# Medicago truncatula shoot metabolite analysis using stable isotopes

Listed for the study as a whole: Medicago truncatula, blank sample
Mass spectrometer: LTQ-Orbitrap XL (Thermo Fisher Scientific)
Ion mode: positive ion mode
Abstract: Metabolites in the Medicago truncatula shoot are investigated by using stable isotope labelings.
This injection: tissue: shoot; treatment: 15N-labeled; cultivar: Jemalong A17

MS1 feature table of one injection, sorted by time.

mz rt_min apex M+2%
173.030 18.87 1.2e5 -
409.161 18.90 5.3e5 -
219.100 18.90 5.2e5 -
411.155 18.90 5.0e5 -
410.158 18.90 3.5e5 -
453.234 18.90 2.9e5 -
454.219 18.90 2.2e5 -
456.213 18.90 2.2e5 -
455.216 18.90 1.5e5 -
406.171 18.90 1.4e5 -
431.143 18.90 1.2e5 -
218.103 18.90 1.2e5 -
184.003 18.90 1.2e5 -
125.986 18.93 2.5e5 -
387.202 18.93 2.2e5 -
316.212 18.93 2.1e5 -
130.159 18.93 1.9e5 -
361.140 18.93 1.7e5 -
132.004 18.93 1.6e5 -
418.242 18.93 1.2e5 -
404.156 18.97 1.8e5 -
409.111 18.97 1.5e5 -
381.176 19.00 4.7e5 -
467.162 19.00 3.3e5 -
466.165 19.00 2.4e5 -
363.166 19.00 2.2e5 -
468.160 19.00 2.0e5 -
469.156 19.00 2.0e5 -
368.229 19.00 1.9e5 -
396.260 19.00 1.8e5 -
403.158 19.00 1.3e5 -
351.202 19.00 1.3e5 -
341.113 19.00 1.2e5 -
373.184 19.04 5.8e5 -
183.102 19.04 2.1e5 -
406.208 19.08 7.7e5 -
452.213 19.08 3.7e5 -
167.013 19.08 3.5e5 -
151.112 19.08 3.2e5 -
411.163 19.08 3.2e5 -
209.118 19.08 3.1e5 -
457.169 19.08 2.2e5 -
417.176 19.08 1.8e5 -
237.070 19.08 1.3e5 -
595.167 19.12 7.0e5 -
472.203 19.12 2.3e5 -
538.287 19.12 2.0e5 -
247.180 19.12 1.5e5 -
263.139 19.15 5.6e5 -
209.154 19.15 3.7e5 -
262.142 19.15 3.3e5 -
515.211 19.15 2.7e5 -
412.218 19.15 2.4e5 -
207.076 19.15 2.2e5 -
261.145 19.15 1.9e5 -
266.091 19.15 1.5e5 -
206.079 19.15 1.3e5 -
285.121 19.15 1.2e5 -
525.198 19.19 6.0e5 42
257.081 19.19 3.4e5 -
400.218 19.19 2.3e5 -
459.127 19.19 1.6e5 -
524.201 19.19 1.6e5 -
351.156 19.19 1.5e5 -
137.023 19.19 1.3e5 -
333.166 19.23 2.9e5 -
370.171 19.23 1.2e5 -
369.080 19.26 7.6e5 -
406.244 19.26 5.1e5 -
697.273 19.26 3.1e5 18
340.161 19.26 3.0e5 -
411.200 19.26 2.6e5 -
175.148 19.26 2.2e5 -
371.207 19.26 1.8e5 -
311.077 19.26 1.4e5 -
392.156 19.26 1.3e5 -
519.245 19.30 5.9e5 -
541.227 19.30 1.4e5 -
396.187 19.33 6.2e5 -
379.101 19.33 4.1e5 -
373.184 19.33 3.2e5 -
401.143 19.33 2.3e5 -
198.036 19.33 1.7e5 -
351.202 19.33 1.5e5 -
113.096 19.33 1.3e5 -
388.255 19.36 2.2e5 -
425.174 19.40 1.7e5 -
424.178 19.40 1.4e5 -
423.172 19.40 1.3e5 -
349.150 19.40 1.2e5 -
393.176 19.40 1.2e5 -
525.198 19.44 5.3e5 -
526.195 19.44 3.2e5 -
527.192 19.44 2.3e5 -
524.201 19.44 1.5e5 -
325.103 19.47 6.1e5 4
320.147 19.47 4.0e5 4
324.106 19.47 4.0e5 -
127.112 19.47 3.9e5 -
329.157 19.47 3.4e5 -
319.150 19.47 2.7e5 -
109.101 19.47 2.7e5 -
191.551 19.47 2.6e5 -
163.060 19.47 2.4e5 -
191.052 19.47 1.8e5 -
200.556 19.47 1.7e5 -
193.578 19.47 1.6e5 -
604.237 19.47 1.6e5 -
200.058 19.47 1.5e5 -
145.123 19.47 1.4e5 -
141.068 19.47 1.4e5 -
352.233 19.47 1.3e5 -
324.202 19.47 1.3e5 -
214.068 19.50 4.1e5 -
389.181 19.50 3.4e5 -
338.145 19.50 3.2e5 -
434.239 19.50 2.3e5 -
209.118 19.50 1.5e5 -
343.100 19.50 1.2e5 -
381.176 19.54 6.1e5 -
441.234 19.54 5.9e5 -
458.260 19.54 3.6e5 -
413.202 19.54 2.1e5 -
363.165 19.54 2.0e5 -
281.160 19.54 2.0e5 -
403.158 19.54 1.8e5 -
398.203 19.54 1.3e5 -
226.078 19.54 1.3e5 -
463.216 19.54 1.2e5 -
384.187 19.57 6.6e5 -
393.166 19.57 4.4e5 -
395.160 19.57 4.2e5 -
440.218 19.57 3.9e5 -
389.142 19.57 3.9e5 -
438.224 19.57 3.5e5 -
367.160 19.57 3.4e5 -
417.176 19.57 3.3e5 -
394.163 19.57 3.1e5 -
249.061 19.57 3.0e5 -
439.220 19.57 2.8e5 -
295.103 19.57 1.7e5 -
317.124 19.57 1.7e5 -
341.113 19.57 1.5e5 -
308.153 19.57 1.2e5 -
417.142 19.57 1.2e5 -
251.149 19.57 1.2e5 -
400.218 19.61 8.3e5 -
228.065 19.61 3.2e5 -
309.118 19.61 2.6e5 -
405.174 19.61 2.4e5 -
439.158 19.61 2.3e5 -
237.071 19.61 1.9e5 -
211.073 19.61 1.4e5 -
248.578 19.61 1.3e5 -
457.169 19.64 3.4e5 -
452.213 19.64 1.8e5 -
402.234 19.64 1.5e5 -
538.287 19.64 1.5e5 -
667.262 19.64 1.3e5 -
258.563 19.64 1.2e5 -
231.100 19.68 5.8e5 -
683.294 19.68 3.8e5 -
230.103 19.68 2.0e5 -
247.180 19.68 1.7e5 -
687.281 19.68 1.3e5 -
684.288 19.68 1.2e5 -
456.245 19.71 4.4e5 -
461.200 19.71 2.3e5 -
289.082 19.71 1.9e5 -
484.276 19.71 1.8e5 -
536.198 19.71 1.7e5 -
261.087 19.71 1.6e5 -
404.156 19.74 5.2e5 -
223.091 19.74 4.1e5 -
214.086 19.74 3.6e5 -
308.090 19.74 3.0e5 17
681.278 19.74 2.8e5 -
695.304 19.74 1.9e5 -
409.111 19.74 1.5e5 -
151.112 19.74 1.5e5 -
317.137 19.74 1.3e5 -
189.128 19.74 1.2e5 -
794.455 19.77 7.5e5 -
408.191 19.77 6.2e5 -
799.410 19.77 5.9e5 -
473.170 19.77 2.4e5 -
371.207 19.77 1.9e5 -
424.752 19.77 1.9e5 -
425.250 19.77 1.9e5 -
167.143 19.77 1.4e5 -
427.174 19.77 1.2e5 -
346.142 19.77 1.2e5 -
454.229 19.80 5.1e5 -
375.149 19.80 2.9e5 -
728.371 19.80 2.8e5 -
733.327 19.80 2.8e5 -
345.145 19.80 2.0e5 50
459.185 19.80 1.8e5 -
792.439 19.80 1.2e5 -
345.116 19.83 8.3e5 -
393.166 19.83 5.2e5 -
395.160 19.83 5.1e5 -
438.224 19.83 4.5e5 -
440.218 19.83 3.9e5 -
201.558 19.83 3.8e5 -
394.163 19.83 3.7e5 -
439.223 19.83 2.8e5 -
231.050 19.83 2.2e5 -
305.124 19.83 2.1e5 -
415.148 19.83 2.0e5 -
390.213 19.83 1.9e5 -
417.142 19.83 1.8e5 -
345.155 19.83 1.5e5 -
416.146 19.83 1.5e5 -
407.183 19.83 1.4e5 -
190.050 19.83 1.3e5 -
233.591 19.86 6.6e5 -
432.260 19.86 6.1e5 -
773.397 19.86 5.8e5 -
726.356 19.86 2.8e5 -
404.229 19.86 2.7e5 -
607.130 19.86 2.7e5 -
731.311 19.86 2.4e5 -
107.086 19.86 2.3e5 -
790.423 19.86 2.3e5 -
406.176 19.86 2.3e5 -
213.078 19.86 2.1e5 -
374.142 19.86 2.0e5 -
795.379 19.86 1.9e5 -
222.083 19.86 1.8e5 -
137.096 19.86 1.7e5 -
471.155 19.86 1.2e5 -
229.144 19.86 1.2e5 -
476.177 19.89 2.7e5 -
481.133 19.89 1.4e5 -
331.150 19.93 5.4e5 -
538.287 19.93 1.7e5 -
417.119 19.93 1.7e5 -
225.089 19.97 3.3e5 -
455.249 19.97 2.5e5 -
224.092 19.97 2.5e5 -
439.218 19.97 2.4e5 -
329.075 19.97 2.2e5 -
379.101 20.00 2.1e5 -
195.066 20.00 1.8e5 -
348.148 20.00 1.8e5 -
806.330 20.00 1.2e5 -
432.281 20.04 1.7e5 -
369.191 20.08 3.7e5 -
370.244 20.08 3.2e5 -
347.168 20.08 2.3e5 -
227.128 20.08 1.8e5 -
510.256 20.08 1.4e5 -
424.219 20.08 1.3e5 -
289.071 20.11 6.5e5 -
451.124 20.11 3.4e5 -
697.273 20.11 2.2e5 25
473.106 20.11 1.9e5 -
593.151 20.11 1.3e5 -
389.218 20.15 1.2e5 -
455.249 20.15 1.2e5 -
209.154 20.19 3.9e5 -
102.034 20.19 3.7e5 -
227.165 20.19 2.9e5 -
234.599 20.19 2.2e5 -
371.207 20.19 2.2e5 -
551.188 20.19 1.7e5 -
214.086 20.19 1.6e5 -
345.116 20.22 4.3e5 -
489.198 20.22 3.9e5 -
249.061 20.22 3.4e5 -
565.156 20.22 2.1e5 -
513.195 20.26 4.4e5 -
455.192 20.26 3.1e5 -
265.084 20.26 2.7e5 -
191.143 20.26 1.6e5 32
185.117 20.26 1.4e5 -
437.181 20.26 1.3e5 -
406.208 20.29 5.9e5 -
209.118 20.29 4.1e5 -
392.229 20.29 3.9e5 -
411.163 20.29 3.1e5 -
434.166 20.29 1.8e5 -
369.153 20.29 1.7e5 -
364.197 20.29 1.6e5 -
473.203 20.29 1.2e5 -
370.171 20.33 8.1e5 -
375.127 20.33 6.0e5 -
353.145 20.33 2.9e5 -
177.112 20.33 2.7e5 -
216.563 20.33 2.6e5 -
493.172 20.33 1.3e5 -
205.055 20.33 1.2e5 -
381.176 20.33 1.2e5 -
444.245 20.36 6.3e5 -
348.148 20.36 5.3e5 -
459.205 20.36 3.3e5 -
593.151 20.36 2.6e5 -
449.200 20.36 2.5e5 -
427.218 20.36 2.5e5 -
265.165 20.36 2.1e5 -
309.118 20.36 1.6e5 -
253.599 20.36 1.5e5 -
458.208 20.36 1.3e5 -
119.107 20.44 5.9e5 -
387.202 20.44 5.3e5 -
225.149 20.44 1.9e5 -
409.184 20.44 1.6e5 -
417.174 20.47 4.9e5 -
377.181 20.47 3.2e5 -
249.061 20.47 3.0e5 -
217.073 20.47 2.1e5 -
129.128 20.47 1.9e5 -
412.218 20.47 1.7e5 -
180.570 20.50 8.2e5 -
300.133 20.50 6.0e5 -
583.295 20.50 4.0e5 -
160.057 20.50 3.4e5 -
169.062 20.50 3.4e5 -
365.113 20.50 2.5e5 -
319.116 20.50 1.5e5 -
390.140 20.54 6.7e5 -
309.191 20.54 3.4e5 -
333.166 20.54 3.1e5 -
395.096 20.54 2.6e5 -
452.213 20.54 2.4e5 -
147.138 20.54 2.3e5 -
151.112 20.54 1.7e5 -
457.169 20.54 1.5e5 -
331.173 20.54 1.3e5 -
759.285 20.54 1.3e5 -
528.235 20.57 1.7e5 -
531.226 20.57 1.4e5 -
449.281 20.57 1.2e5 -
238.071 20.60 4.1e5 -
363.165 20.60 1.7e5 -
359.171 20.64 3.9e5 -
398.203 20.64 2.3e5 -
404.229 20.64 1.2e5 -
363.156 20.67 3.8e5 55
463.124 20.67 2.7e5 -
364.153 20.67 2.3e5 -
385.138 20.67 2.2e5 -
412.201 20.67 2.1e5 -
439.218 20.67 1.7e5 -
207.138 20.67 1.4e5 -
476.307 20.67 1.4e5 -
408.214 20.67 1.3e5 -
386.135 20.67 1.2e5 -
530.214 20.70 1.9e5 50
532.194 20.70 1.8e5 -
384.187 20.70 1.3e5 -
533.205 20.70 1.2e5 -
414.198 20.73 3.8e5 -
379.161 20.73 2.9e5 -
323.098 20.73 2.0e5 -
612.251 20.73 1.9e5 -
419.153 20.73 1.8e5 -
352.161 20.73 1.5e5 -
410.204 20.73 1.5e5 -
517.229 20.73 1.3e5 -
389.218 20.77 5.6e5 -
492.245 20.77 3.1e5 -
472.203 20.77 1.4e5 -
497.200 20.77 1.3e5 -
127.112 20.81 1.8e5 -
324.202 20.84 7.9e5 -
658.235 20.84 2.9e5 -
535.146 20.84 2.2e5 -
193.578 20.84 2.0e5 -
623.198 20.84 1.7e5 -
109.101 20.84 1.3e5 -
651.284 20.87 1.2e5 -
667.243 20.90 8.3e5 -
305.124 20.90 7.5e5 -
231.050 20.90 6.1e5 -
645.261 20.90 5.2e5 -
190.049 20.90 4.5e5 -
503.171 20.90 3.9e5 -
368.192 20.90 3.6e5 -
363.156 20.90 3.4e5 57
683.208 20.90 3.0e5 -
287.113 20.90 2.9e5 -
341.158 20.90 2.8e5 -
127.039 20.90 2.7e5 -
364.153 20.90 2.2e5 -
361.081 20.90 2.0e5 -
407.087 20.90 2.0e5 -
346.142 20.90 1.8e5 -
571.188 20.90 1.6e5 -
181.044 20.90 1.6e5 -
553.177 20.90 1.6e5 -
361.090 20.90 1.6e5 -
380.182 20.90 1.5e5 -
367.098 20.90 1.4e5 -
689.225 20.90 1.2e5 -
387.202 20.96 6.2e5 -
1003.405 20.96 2.8e5 -
225.149 20.96 2.5e5 -
699.290 20.96 1.6e5 -
